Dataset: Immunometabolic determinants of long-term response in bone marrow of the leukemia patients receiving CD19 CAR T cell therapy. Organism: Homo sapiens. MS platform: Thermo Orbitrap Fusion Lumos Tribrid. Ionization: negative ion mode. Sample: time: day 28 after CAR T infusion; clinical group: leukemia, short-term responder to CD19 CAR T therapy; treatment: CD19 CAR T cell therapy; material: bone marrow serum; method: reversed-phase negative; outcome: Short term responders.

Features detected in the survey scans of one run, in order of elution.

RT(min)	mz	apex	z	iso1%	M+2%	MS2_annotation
11.65	501.395	2.5e6	1	31	-
11.65	519.405	1.9e6	1	35	-
11.70	491.374	2.3e6	1	32	-
11.79	593.479	1.0e7	1	39	-	C36H65O6-
11.80	573.453	2.9e6	1	34	-	C36H61O5-
11.89	495.406	5.8e6	1	29	-	C30H55O5-
11.94	473.283	2.2e6	-	-	-
11.94	487.021	1.9e6	-	-	-
12.13	595.495	1.1e7	1	40	9	C36H67O6-
12.20	617.477	1.7e6	-	-	-	C36H66NaO6-
12.34	575.468	2.2e6	1	44	-
12.38	591.391	1.4e6	1	40	-	C34H55O8-
12.43	605.407	1.6e6	1	35	-	C35H57O8-
12.58	557.457	3.7e6	1	41	-
12.60	309.877	1.6e6	-	-	-
12.61	473.005	2.1e6	-	-	-
12.61	439.002	1.9e6	-	-	-
12.62	440.999	1.9e6	-	-	-
12.65	505.011	2.3e6	1	15	-
12.65	533.006	2.0e6	-	-	-
12.65	374.989	1.8e6	-	-	-
12.65	597.019	1.7e6	-	-	-
12.65	481.012	1.7e6	-	-	-
12.65	466.997	1.7e6	-	-	-
12.65	499.003	1.7e6	-	-	-
12.65	389.005	1.6e6	-	-	-
12.65	453.018	1.6e6	-	-	-
12.65	339.200	1.5e6	-	-	-
12.66	297.153	4.3e6	1	17	-	C16H25O3S-
12.66	483.009	2.1e6	-	-	-
12.66	515.015	2.0e6	-	-	-
12.66	406.996	1.8e6	-	-	-
12.66	503.015	1.7e6	-	-	-
12.66	449.006	1.7e6	-	-	-
12.66	421.012	1.6e6	-	-	-
12.66	416.999	1.4e6	-	-	-
12.66	579.028	1.4e6	-	-	-
12.66	500.999	1.7e6	-	-	-
12.66	513.019	1.5e6	-	-	-
12.67	471.009	2.0e6	-	-	-
12.67	451.002	1.9e6	-	-	-
12.67	569.024	1.7e6	-	-	-
12.67	418.996	1.7e6	-	-	-
12.67	519.027	1.6e6	-	-	-
12.68	537.018	2.0e6	-	-	-
12.70	325.184	5.6e6	-	-	-	C18H29O3S-
12.70	512.269	2.6e6	1	33	-
12.70	523.002	1.8e6	-	-	-
12.70	547.021	1.7e6	-	-	-
12.70	468.993	1.4e6	-	-	-
12.78	398.937	4.9e6	-	-	-
12.84	565.012	1.9e6	-	-	-
12.86	531.009	1.6e6	-	-	-
12.87	490.996	1.6e6	-	-	-
12.87	521.006	1.5e6	-	-	-
12.89	555.008	1.9e6	-	-	-
12.89	583.003	1.5e6	-	-	-
12.90	629.025	1.5e6	-	-	-
12.90	488.999	1.4e6	-	-	-
12.90	112.986	1.0e7	-	-	-
12.90	587.015	1.9e6	-	-	-
12.90	619.021	1.6e6	-	-	-
12.90	647.016	1.5e6	-	-	-
12.90	615.009	1.4e6	-	-	-
12.90	563.016	1.4e6	-	-	-
12.91	297.153	6.3e6	1	20	-	C16H25O3S-
12.91	368.977	2.2e6	-	-	-
12.91	412.967	1.4e6	-	-	-
12.95	328.904	1.5e6	-	-	-
12.96	408.847	1.6e6	-	-	-
12.96	410.843	1.4e6	-	-	-
12.97	340.860	2.0e7	-	-	-
12.97	488.790	6.5e6	-	-	-
12.97	192.929	6.0e6	1	4	43
12.97	146.923	5.6e6	-	-	-
12.97	344.852	4.6e6	-	-	-
12.97	102.934	3.7e6	-	-	-
12.97	148.919	2.2e6	-	-	-
12.97	558.773	2.1e6	1	42	37
12.97	104.929	1.7e6	-	-	-
12.98	494.780	2.0e6	1	47	25
12.98	636.721	1.9e6	-	-	-
12.98	148.939	1.8e6	-	-	-
13.00	489.788	1.4e7	-	-	-
13.00	637.720	4.6e6	-	-	-
13.00	641.712	4.6e6	1	54	30
13.00	787.646	4.1e6	-	-	-
13.00	788.644	4.0e6	-	-	-
13.00	786.648	2.7e6	-	-	-
13.01	490.786	1.9e7	-	-	-
13.01	343.853	1.3e7	-	-	-
13.01	492.782	8.8e6	1	44	-
13.01	639.716	8.4e6	-	-	-
13.01	638.718	7.7e6	-	-	-
13.01	640.714	6.8e6	-	-	-
13.01	789.642	3.3e6	1	67	42
13.01	297.868	3.2e6	-	-	-
13.01	345.850	2.1e6	-	-	-
13.01	564.716	2.0e6	-	-	-
13.02	341.857	3.6e7	-	-	-
13.02	491.784	1.5e7	-	-	-
13.02	565.714	3.2e6	-	-	-
13.02	566.712	2.9e6	1	50	23
13.02	714.644	1.7e6	1	74	51
13.02	713.646	1.5e6	-	-	-
13.03	342.855	4.7e7	-	-	-
13.03	193.927	8.1e6	1	3	-
13.03	298.865	5.8e6	-	-	-
13.04	147.921	8.1e6	1	3	-
13.04	149.937	7.1e6	1	3	-
13.04	339.856	2.0e6	-	-	-
13.04	103.931	1.5e6	-	-	-
13.05	307.907	2.1e6	-	-	-
13.07	332.827	1.9e6	-	-	-
13.07	393.836	1.6e6	-	-	-
13.07	346.832	1.6e6	-	-	-
13.07	338.859	1.5e6	-	-	-
13.08	392.838	4.4e6	-	-	-
13.08	323.885	3.9e6	-	-	-
13.08	391.840	2.8e6	-	-	-
13.08	471.816	2.0e6	-	-	-
13.09	472.814	2.2e6	1	38	13
13.10	322.887	1.9e6	-	-	-
13.11	174.956	6.9e6	1	3	-
13.11	792.184	1.4e6	1	59	26
13.12	689.261	3.2e6	-	-	-
13.13	643.255	1.4e6	1	39	-
13.17	827.564	3.1e6	1	34	9
13.17	688.262	3.0e6	-	-	-
13.17	690.260	2.0e6	-	-	-
13.18	540.331	1.1e8	1	28	5
13.18	480.310	3.1e7	1	25	4	C23H47NO7P-
13.18	1035.664	3.4e6	1	57	17
13.19	804.576	3.5e6	1	47	14
13.19	830.592	2.8e6	1	58	19	PC 36:2, C44H84NO8P [M+HCOO]-
13.19	852.575	1.7e6	1	54	-	C45H84NNaO10P-
13.19	850.561	1.5e6	1	55	-	PC 38:6, C46H80NO8P [M+HCOO]-
13.20	826.561	6.3e6	-	-	-
13.20	747.566	1.8e6	-	-	-
13.20	530.303	1.6e6	1	26	29
13.22	608.319	2.7e6	1	30	6
13.23	568.361	3.0e6	-	-	-
13.24	231.932	3.4e6	-	-	-
13.31	230.956	2.1e6	-	-	-
13.32	566.346	2.3e7	1	30	-	LPC 18:1, C26H52NO7P [M+HCOO]-
13.33	506.325	5.9e6	1	28	-
13.35	132.868	1.6e6	-	-	-
13.40	154.974	3.1e6	1	3	-
13.41	134.865	1.7e6	-	-	-
13.42	180.973	4.9e6	-	-	-
13.42	132.868	1.9e6	-	-	-
13.43	102.949	1.5e6	-	-	-
13.48	190.928	5.6e6	1	3	1
13.48	146.939	4.6e6	1	3	-
13.48	307.856	3.0e6	-	-	-
13.48	336.859	2.2e6	-	-	-
13.48	239.903	1.7e6	-	-	-
13.49	235.926	1.2e7	1	4	2
13.49	145.931	2.6e6	-	-	-
13.49	206.973	2.1e6	1	5	-
13.58	225.897	2.6e6	-	-	-
13.59	215.868	1.8e6	-	-	-
13.64	129.936	2.1e6	-	-	-
13.64	173.926	1.6e6	-	-	-
13.74	117.928	7.0e6	-	-	-
13.76	134.895	2.9e6	-	-	-
13.79	197.808	1.6e7	1	2	47
13.79	195.811	1.3e7	-	-	-
13.79	205.840	4.6e6	-	-	-
13.79	207.837	4.4e6	-	-	-
13.79	297.734	1.8e6	1	12	47
13.79	201.802	1.6e6	-	-	-
13.79	209.834	1.4e6	-	-	-
13.80	118.927	2.4e6	-	-	-
13.83	116.928	9.5e7	1	0	3
13.83	216.854	1.2e7	-	-	-
13.83	117.928	1.1e7	1	8	-
13.83	115.921	5.3e6	-	-	-
13.83	114.934	4.4e6	-	-	-
13.83	261.851	4.0e6	1	13	3
13.83	134.895	3.5e6	-	-	-
13.83	316.779	3.3e6	1	27	12
13.83	217.854	2.9e6	1	3	7
13.83	256.846	1.6e6	-	-	-
13.83	287.776	1.5e6	1	26	7
13.84	100.934	4.3e6	-	-	-
13.84	144.923	3.6e6	-	-	-
13.84	132.923	2.6e6	-	-	-
13.92	129.936	1.4e6	-	-	-
13.96	352.854	1.6e6	-	-	-
14.04	207.931	2.3e6	-	-	-
14.08	225.897	1.5e6	-	-	-
14.68	170.942	1.6e6	-	-	-
14.83	198.936	9.0e6	-	-	-
14.83	172.937	1.6e6	-	-	-
